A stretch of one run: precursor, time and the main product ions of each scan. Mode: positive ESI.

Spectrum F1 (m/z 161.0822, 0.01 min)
strong (>30%): 68.0500 93.0452 120.0559 161.0823
medium (5-30%): 54.0345 79.0296 92.0500 95.0607 96.0448 105.0701 108.0558 119.0604 121.0640 134.0714
weak (<5%): 69.0451 107.0602

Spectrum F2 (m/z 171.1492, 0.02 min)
strong (>30%): 72.0450 89.0715 171.1489
medium (5-30%): 83.0860

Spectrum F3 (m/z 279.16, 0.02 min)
strong (>30%): 149.0235
medium (5-30%): 57.0706 219.0567

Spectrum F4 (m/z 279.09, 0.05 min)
strong (>30%): 64.6356 149.0233
medium (5-30%): 226.4387 279.0927
weak (<5%): 57.4765 60.4342 87.0737 87.2260 141.3113 172.4030

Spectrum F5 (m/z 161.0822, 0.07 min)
strong (>30%): 93.0451 120.0557 161.0820
medium (5-30%): 54.0344 68.0501 79.0295 92.0500 95.0607 96.0447 107.0608 110.0607 111.0557 119.0601 121.0636 134.0713
weak (<5%): 67.0299 69.0452 108.0563

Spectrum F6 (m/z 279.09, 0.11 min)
strong (>30%): 149.0233 279.0923
weak (<5%): 52.9949 71.0863 277.1498

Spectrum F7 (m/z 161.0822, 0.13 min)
strong (>30%): 68.0501 93.0452 120.0559 121.0640 161.0822
medium (5-30%): 54.0345 69.0453 79.0296 95.0606 96.0446 119.0605 134.0714 136.0500
weak (<5%): 67.0297 105.0701 111.0555

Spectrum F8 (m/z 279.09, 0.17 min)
strong (>30%): 149.0233
weak (<5%): 59.0465 73.0860 106.9147 155.8703 219.0574

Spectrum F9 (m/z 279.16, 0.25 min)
strong (>30%): 149.0235
medium (5-30%): 219.0574
weak (<5%): 57.0705 77.9080 154.9543 199.1554

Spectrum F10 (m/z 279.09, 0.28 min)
strong (>30%): 63.9097 149.0233
medium (5-30%): 219.0578 279.0935
weak (<5%): 57.0705 66.0356 70.9048 255.9176

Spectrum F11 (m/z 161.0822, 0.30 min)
strong (>30%): 93.0452 120.0559 121.0635 161.0824
medium (5-30%): 54.0346 59.0557 68.0501 69.0453 92.0498 95.0608 96.0448 96.9712 111.0559 119.0605 134.0717

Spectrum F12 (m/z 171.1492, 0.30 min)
strong (>30%): 72.0450 89.0714 171.1489
medium (5-30%): 83.0860

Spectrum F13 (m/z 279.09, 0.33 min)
strong (>30%): 63.9111 149.0235 279.0929
medium (5-30%): 63.9074 219.0566
weak (<5%): 57.0707 58.9092 71.0860 87.8629 234.1109

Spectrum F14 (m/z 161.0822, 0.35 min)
strong (>30%): 68.0501 93.0451 120.0558 121.0636 161.0823
medium (5-30%): 54.0344 69.0453 79.0295 92.0500 95.0610 96.0447 108.0561 111.0558 119.0605 134.0711
weak (<5%): 66.0347 67.0296 94.0527 107.0606 110.0594 119.0859

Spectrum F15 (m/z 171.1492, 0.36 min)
strong (>30%): 72.0451 89.0714 171.1490
medium (5-30%): 83.0859
weak (<5%): 81.9017

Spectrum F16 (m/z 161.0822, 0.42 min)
strong (>30%): 68.0501 93.0451 120.0558 161.0823
medium (5-30%): 54.0346 79.0294 92.0498 95.0608 96.0447 119.0606 121.0639 134.0716
weak (<5%): 53.9802 66.0343 95.9797 104.0440 105.0702 107.0604 108.0560 111.0554 119.0850 136.0512

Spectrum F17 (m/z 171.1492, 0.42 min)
strong (>30%): 72.0450 89.0714 171.1491
medium (5-30%): 55.0551 83.0860

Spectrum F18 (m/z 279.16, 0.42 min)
strong (>30%): 149.0233
medium (5-30%): 71.0860
weak (<5%): 78.9367 105.0737

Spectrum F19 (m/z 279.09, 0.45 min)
strong (>30%): 63.9135 149.0235
medium (5-30%): 75.8727 259.8635 279.0941

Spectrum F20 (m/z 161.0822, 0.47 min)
strong (>30%): 68.0501 93.0451 120.0558 121.0639 161.0823
medium (5-30%): 54.0345 67.0295 79.0296 92.0499 95.0608 96.0448 119.0605 134.0714
weak (<5%): 69.0453 78.0341 107.0604 111.0551 136.0507 152.8502

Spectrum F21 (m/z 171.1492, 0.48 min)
strong (>30%): 72.0450 89.0715 171.1491
medium (5-30%): 83.0860

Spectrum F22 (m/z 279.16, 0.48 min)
strong (>30%): 149.0234
weak (<5%): 57.0704 219.0556

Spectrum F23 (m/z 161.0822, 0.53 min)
strong (>30%): 68.0501 93.0452 120.0559 161.0824
medium (5-30%): 54.0346 67.0297 79.0295 92.0498 95.0609 96.0446 107.0606 119.0603 121.0635 134.0715
weak (<5%): 66.0346 69.0451 105.0706 110.0610 111.0552 119.0860

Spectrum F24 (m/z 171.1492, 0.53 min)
strong (>30%): 72.0451 89.0714 171.1491
medium (5-30%): 83.0861

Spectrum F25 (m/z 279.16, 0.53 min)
strong (>30%): 149.0235
medium (5-30%): 71.0859
weak (<5%): 57.0705 219.0559

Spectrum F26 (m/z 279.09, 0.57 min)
strong (>30%): 149.0234 279.0927
medium (5-30%): 71.0861 219.0572
weak (<5%): 93.0984 174.8200 271.2069

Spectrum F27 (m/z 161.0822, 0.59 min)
strong (>30%): 68.0501 93.0452 120.0558 121.0639 161.0824
medium (5-30%): 54.0344 79.0295 92.0498 95.0607 96.0447 108.0557 119.0605 134.0711
weak (<5%): 66.0344 67.0296 69.0452 78.0346 107.0606 111.0558 119.0857 130.0697

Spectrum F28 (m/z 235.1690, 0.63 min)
strong (>30%): 63.9079
medium (5-30%): 57.0707 93.9300 120.1632 169.0588 179.1072 235.1683

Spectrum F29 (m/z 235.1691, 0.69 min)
strong (>30%): 63.9125
medium (5-30%): 63.9090 90.0844 179.1069 235.1695

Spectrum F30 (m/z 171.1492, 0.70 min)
strong (>30%): 72.0450 89.0714 171.1491
medium (5-30%): 83.0862

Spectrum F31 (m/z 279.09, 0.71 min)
strong (>30%): 149.0234
medium (5-30%): 279.0938
weak (<5%): 57.0593 57.0706 71.0862 109.0393 213.1022 219.0545

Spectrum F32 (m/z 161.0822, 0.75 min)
strong (>30%): 68.0500 93.0452 120.0558 161.0822
medium (5-30%): 54.0345 67.0294 69.0453 79.0297 92.0503 95.0610 96.0447 111.0556 119.0606 121.0637 134.0716
weak (<5%): 69.8834 105.0451

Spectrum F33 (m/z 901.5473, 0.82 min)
strong (>30%): 545.2181
medium (5-30%): 69.0705 473.1928 499.2124 517.2231 518.2278 529.2233 535.2344 546.2213 555.2020 573.2130 574.2166 605.2386
weak (<5%): 83.0861 471.2183 500.2133 501.2352 527.2084 530.2276 561.2121 562.2159 563.2271

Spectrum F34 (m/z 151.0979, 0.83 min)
strong (>30%): 110.0716 111.0793 151.0977
medium (5-30%): 67.0297 68.0501 69.0453 83.0608 109.0766 110.0835 124.0870 134.0712
weak (<5%): 59.0611 68.0331 82.0656 84.0561 85.0765 95.0608 97.0764 112.0828 122.0713 123.0918 135.0916

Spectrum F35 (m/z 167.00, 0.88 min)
strong (>30%): 79.0217 134.9198 142.9669 157.0109
medium (5-30%): 61.0113 62.0192 62.9906 71.9299 72.9377 78.0139 88.9529 90.9481 114.9863 115.9642 115.9837 116.9094 139.0002 141.0159 143.9669 149.0233 150.9512 152.9304

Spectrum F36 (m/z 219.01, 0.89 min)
strong (>30%): 134.9561 150.9509 157.0109 159.0065 192.9621
medium (5-30%): 61.0113 152.9667 158.0138 168.9617 174.9515 178.9456 196.9565 200.9992 219.0101
weak (<5%): 62.0191 63.0069 79.0216 89.9404 133.9587 139.0001 140.9961 158.9534

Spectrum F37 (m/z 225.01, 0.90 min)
strong (>30%): 62.0191 165.0066
medium (5-30%): 55.9351 61.0113 63.0225 64.0149 64.8867 71.9299 72.9377 90.9481 105.9174 118.9250 119.0014 134.9564 137.0117 146.9961 150.9509 155.0221 166.0081 178.9453 183.0174
weak (<5%): 89.9403

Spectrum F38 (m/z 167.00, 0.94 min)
strong (>30%): 79.0218 134.9198 142.9669 157.0109
medium (5-30%): 61.0113 62.9905 71.9299 72.9377 78.0140 88.9529 90.9481 114.9864 116.9095 120.0809 139.0002 141.0159 143.9670 150.9510 152.9304
weak (<5%): 62.0191 123.0055 149.0233

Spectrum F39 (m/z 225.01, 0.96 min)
strong (>30%): 62.0191 165.0066
medium (5-30%): 55.9351 61.0113 64.0149 64.8858 71.9299 72.9377 90.9480 105.9171 118.9248 134.9561 137.0117 146.9958 150.9509 151.9587 155.0220 155.9747 165.0547 166.0080 178.9461 183.0172

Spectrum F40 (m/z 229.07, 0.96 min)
strong (>30%): 61.0113 150.9509
medium (5-30%): 60.9789 144.9466 168.9615 172.7897 198.9184 216.9276

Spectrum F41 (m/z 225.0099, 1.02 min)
strong (>30%): 62.0191 165.0066
medium (5-30%): 55.9351 61.0113 64.0148 71.9299 72.9377 90.9482 105.9173 118.9251 134.9562 137.0117 146.9960 150.9506 155.0222 155.9747 166.0077 178.9449 183.0169
weak (<5%): 63.0225 136.9353 151.9589

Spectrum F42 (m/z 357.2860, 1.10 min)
strong (>30%): 114.0915 131.1179 227.1752 244.2017 340.2586 357.2858
medium (5-30%): 96.0811 113.1074 209.1647 226.1912 322.2485 339.2755
weak (<5%): 69.0704 115.0949 210.1483 228.1789 245.2043 341.2616

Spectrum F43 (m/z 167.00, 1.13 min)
strong (>30%): 134.9198 142.9669 157.0110
medium (5-30%): 61.0113 65.0423 71.9298 78.0140 79.0217 88.9531 90.9479 116.9094 120.0809 139.0002 141.0159 143.9672 149.0236 152.9304
weak (<5%): 72.9376 107.0494 107.0858 121.0648 123.0054

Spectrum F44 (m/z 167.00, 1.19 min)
strong (>30%): 134.9198 142.9669 157.0110
medium (5-30%): 61.0114 64.8887 71.9299 79.0218 88.9529 90.9481 116.9094 139.0002 141.0160 143.9671 149.0235 152.9304
weak (<5%): 72.9376 78.0139 93.0703 107.0858 120.0810 121.1012 123.0056

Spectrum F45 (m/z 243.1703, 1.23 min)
strong (>30%): 85.0653 113.0600 114.0916
medium (5-30%): 131.1180
weak (<5%): 84.9603 115.0949 208.1331

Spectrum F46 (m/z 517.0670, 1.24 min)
strong (>30%): 264.9793 343.9977
medium (5-30%): 210.9687 223.9757 235.9767 237.9556 246.9927 251.9719 252.9793 265.9858 277.9878 289.9864 301.9872 314.9946 316.0011 325.9884 334.0134 345.0000
weak (<5%): 139.0388 211.9769 241.9869 266.9935

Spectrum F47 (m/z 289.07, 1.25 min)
strong (>30%): 123.0441 163.0389
medium (5-30%): 139.0388 205.0497
weak (<5%): 135.0441 145.0281 151.0391 187.0392

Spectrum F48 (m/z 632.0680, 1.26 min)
strong (>30%): 64.0930 283.9801 343.9980
medium (5-30%): 64.0967 192.9612 204.9616 252.9792 254.9768 264.9801 282.9716 301.9895
weak (<5%): 209.1114 227.8530 235.9755 284.9820 345.0011 394.4109 408.7822 530.2957

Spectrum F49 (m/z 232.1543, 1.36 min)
strong (>30%): 114.0915
medium (5-30%): 132.1019 214.1437
weak (<5%): 55.0549 69.0705 96.0811 97.0652 101.0600 115.0754 115.0948 215.1465

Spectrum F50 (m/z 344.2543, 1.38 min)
strong (>30%): 114.0916 227.1752
medium (5-30%): 131.1180 228.1592 244.2014 326.2434 327.2258
weak (<5%): 69.0705 89.0601 96.0810 115.0949 195.1495 214.1428

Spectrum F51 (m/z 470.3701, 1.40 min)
strong (>30%): 114.0915 209.1646 227.1752 244.2017 340.2583 357.2856 470.3699
medium (5-30%): 96.0812 113.1076 131.1178 226.1913 228.1589 228.1789 322.2486 339.2754 358.2894 452.3590 453.3440
weak (<5%): 69.0705 341.2604 435.3322 454.3463

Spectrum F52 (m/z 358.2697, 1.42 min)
strong (>30%): 114.0916 227.1753 228.1592
medium (5-30%): 96.0810 131.1178 132.1016 209.1646 245.1857 340.2586 341.2421 358.2695
weak (<5%): 69.0705 115.0950 210.1134 214.1436 229.1630 322.2485

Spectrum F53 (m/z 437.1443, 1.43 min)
strong (>30%): 71.0497 85.0289 123.0442 139.0389 163.0387 165.0548
medium (5-30%): 57.0343 69.0342 135.0444 147.0443 181.0496 205.0498 231.0648 249.0757
weak (<5%): 87.0445 97.9608 129.0548 149.0232 151.0391 177.0549 189.0549 207.0649

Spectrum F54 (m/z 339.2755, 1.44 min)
strong (>30%): 114.0915 339.2752
medium (5-30%): 96.0811 209.1649 227.1752
weak (<5%): 69.0704 113.1074 131.1177 226.1909 322.2486

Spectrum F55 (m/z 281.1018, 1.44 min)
strong (>30%): 81.0340 204.0779 220.0727 221.0806
medium (5-30%): 55.0186 176.0832 178.0627 181.0859 191.0702 192.0782 195.1019 197.0816 205.0500 206.0574 207.1017 208.0726 209.0804 219.0656 234.0885 235.0960 248.0677 263.0909

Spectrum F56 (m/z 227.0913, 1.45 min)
strong (>30%): 167.0703 178.0624 209.0808
medium (5-30%): 63.9459 109.0650 135.0440 137.0597 139.0754 151.0751 152.0467 153.0542 155.0704 163.0386 166.0625 167.0036 168.0736 181.0859 183.0652 195.0652 196.0725
weak (<5%): 179.0666 227.0916

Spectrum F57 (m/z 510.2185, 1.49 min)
strong (>30%): 71.0498 85.0289 185.0808
medium (5-30%): 69.0341 129.0551 153.0545 197.0810
weak (<5%): 83.0494 111.0442 154.0641 170.0580 277.1068

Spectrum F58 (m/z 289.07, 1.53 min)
strong (>30%): 123.0443 139.0390 163.0390
medium (5-30%): 151.0391 187.0389 205.0495
weak (<5%): 124.0476 135.0443 145.0283 197.0601 225.0537 243.0647 245.0447 271.0607

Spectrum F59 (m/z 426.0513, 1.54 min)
strong (>30%): 223.9767 237.9561 246.9928 343.9980
medium (5-30%): 163.0391 194.9746 205.9658 217.9900 241.9880 247.9956 265.0032 314.9957 316.0027 334.0142 344.9987
weak (<5%): 139.0389 222.9698 229.0489 259.0598 297.9918 301.9878

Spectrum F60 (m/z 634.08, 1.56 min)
strong (>30%): 343.9980
medium (5-30%): 123.0443 314.9946 345.0020
weak (<5%): 301.9872 316.0013 325.9883 326.9953 342.9924 464.0184

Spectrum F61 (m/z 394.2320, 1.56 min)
strong (>30%): 394.2318
medium (5-30%): 266.1840
weak (<5%): 264.1219 267.1869 376.2201 377.2052

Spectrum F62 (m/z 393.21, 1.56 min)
strong (>30%): 266.1837 393.2094
weak (<5%): 149.0232 150.0271 287.0501 315.0446 377.2053

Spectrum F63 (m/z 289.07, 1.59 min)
strong (>30%): 123.0442 139.0389 163.0388
medium (5-30%): 135.0441 149.0231 187.0389 205.0493 215.0707 243.0650
weak (<5%): 107.0492 145.0284 151.0389 197.0604 271.0599

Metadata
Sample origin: Euphorbiaceae
Acquired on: Q-Exactive Plus
Study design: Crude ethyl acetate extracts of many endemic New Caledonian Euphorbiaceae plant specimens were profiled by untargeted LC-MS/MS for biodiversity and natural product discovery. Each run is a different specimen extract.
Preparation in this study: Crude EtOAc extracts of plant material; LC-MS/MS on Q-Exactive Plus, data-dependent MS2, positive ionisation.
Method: Q-Exactive Plus, ddMS2, positive mode
Material: plant crude extract
Setting: New Caledonia
Extract: ethyl acetate
Title: New Caledonian Euphorbiaceae part2
